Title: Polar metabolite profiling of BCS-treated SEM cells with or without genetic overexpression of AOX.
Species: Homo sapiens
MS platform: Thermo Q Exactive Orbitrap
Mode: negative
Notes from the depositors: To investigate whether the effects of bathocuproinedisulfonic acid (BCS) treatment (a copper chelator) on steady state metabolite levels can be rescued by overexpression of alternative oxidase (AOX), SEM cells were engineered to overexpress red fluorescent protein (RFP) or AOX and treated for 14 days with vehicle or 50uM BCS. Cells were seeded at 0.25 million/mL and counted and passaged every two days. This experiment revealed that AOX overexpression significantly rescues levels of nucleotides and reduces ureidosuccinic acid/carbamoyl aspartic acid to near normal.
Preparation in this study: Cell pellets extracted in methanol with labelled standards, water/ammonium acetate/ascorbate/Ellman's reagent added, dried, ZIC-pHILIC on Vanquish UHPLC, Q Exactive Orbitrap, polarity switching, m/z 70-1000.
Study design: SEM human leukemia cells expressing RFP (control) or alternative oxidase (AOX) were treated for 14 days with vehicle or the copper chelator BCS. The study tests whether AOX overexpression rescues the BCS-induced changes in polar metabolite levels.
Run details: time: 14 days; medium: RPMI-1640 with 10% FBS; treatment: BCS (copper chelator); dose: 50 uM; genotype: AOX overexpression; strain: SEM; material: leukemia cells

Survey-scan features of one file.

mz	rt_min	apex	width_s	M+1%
262.061	8.20	1.5e5	6	-
114.019	8.20	1.3e5	9	-
160.842	8.20	1.2e5	7	-
161.026	8.20	1.1e5	7	-
366.057	8.20	1.0e5	4	-
198.986	8.20	8.3e4	12	-
338.015	8.20	8.0e4	6	-
269.248	8.20	6.3e4	9	-
353.089	8.20	5.9e4	10	-
326.073	8.22	9.0e4	7	-
213.981	8.23	6.4e5	62	-
177.040	8.23	5.6e5	12	-
124.988	8.23	3.6e5	10	-
352.056	8.23	2.6e5	12	-
241.012	8.23	2.4e5	10	-
239.003	8.23	2.4e5	7	-
229.958	8.23	1.3e5	9	-
643.006	8.23	1.2e5	10	-
395.064	8.23	1.1e5	6	-
351.073	8.23	9.8e4	7	-
291.008	8.23	9.3e4	10	-
589.031	8.23	7.7e4	7	-
316.036	8.23	7.1e4	10	-
247.004	8.23	7.1e4	7	-
319.048	8.23	6.9e4	13	-
230.067	8.23	6.6e4	3	-
353.053	8.25	1.1e6	8	15
350.054	8.25	2.4e5	8	-
319.994	8.25	1.3e5	9	-
349.058	8.25	1.3e5	7	-
369.067	8.25	6.2e4	12	-
563.042	8.25	5.7e4	4	-
112.988	8.25	9.9e5	7	-
309.046	8.25	9.9e5	9	12
334.058	8.25	3.9e5	9	-
567.049	8.25	2.3e5	7	-
152.996	8.25	1.6e5	16	-
315.057	8.25	1.4e5	7	-
343.052	8.25	1.3e5	10	-
181.072	8.25	1.1e5	9	-
325.095	8.25	1.0e5	7	-
154.993	8.25	9.2e4	7	-
273.072	8.25	9.2e4	7	-
512.040	8.25	9.1e4	6	-
303.002	8.25	8.9e4	4	-
476.027	8.25	7.1e4	4	-
660.979	8.25	6.3e4	6	-
357.031	8.25	5.7e4	15	-
249.025	8.28	1.1e6	15	11
281.051	8.28	9.9e5	7	11
289.037	8.28	6.2e5	6	8
118.051	8.28	3.1e5	17	-
94.925	8.28	2.7e5	9	-
246.057	8.28	2.7e5	12	-
185.969	8.28	2.5e5	12	-
342.980	8.28	1.8e5	13	-
333.062	8.28	1.6e5	7	-
322.046	8.28	1.6e5	4	-
361.057	8.28	1.5e5	4	-
318.064	8.28	1.4e5	6	-
132.868	8.28	1.3e5	15	-
243.009	8.28	1.2e5	6	-
223.028	8.28	9.7e4	6	-
487.993	8.28	9.1e4	9	-
305.032	8.28	8.9e4	9	-
534.022	8.28	7.5e4	9	-
227.087	8.28	6.4e4	7	-
435.054	8.28	6.0e4	6	-
509.016	8.28	6.0e4	9	-
366.970	8.28	5.7e4	35	-
511.009	8.28	5.6e4	12	-
317.032	8.30	2.2e5	12	-
317.994	8.30	2.0e5	9	-
288.041	8.30	1.7e5	7	-
144.006	8.30	1.2e6	14	-
88.040	8.30	8.3e5	20	-
88.004	8.30	7.4e5	12	-
196.986	8.30	6.9e5	7	-
244.023	8.30	4.3e5	9	-
323.043	8.30	3.9e5	9	5
319.031	8.30	3.8e5	9	-
92.928	8.30	3.1e5	13	-
178.975	8.30	1.8e5	4	-
198.983	8.30	1.7e5	7	-
72.993	8.30	1.7e5	91	-
133.014	8.30	1.3e5	42	-
318.986	8.30	1.3e5	12	-
513.024	8.30	1.3e5	12	-
248.054	8.30	1.3e5	4	-
466.011	8.30	9.6e4	7	-
311.062	8.30	8.8e4	9	-
664.986	8.30	8.7e4	12	-
216.009	8.30	7.6e4	6	-
535.004	8.30	7.2e4	7	-
273.025	8.30	6.3e4	6	-
356.998	8.30	6.1e4	10	-
339.045	8.30	5.9e4	9	-
297.153	8.30	5.6e4	4	-
458.069	8.30	5.6e4	6	-
105.019	8.33	9.3e5	32	-
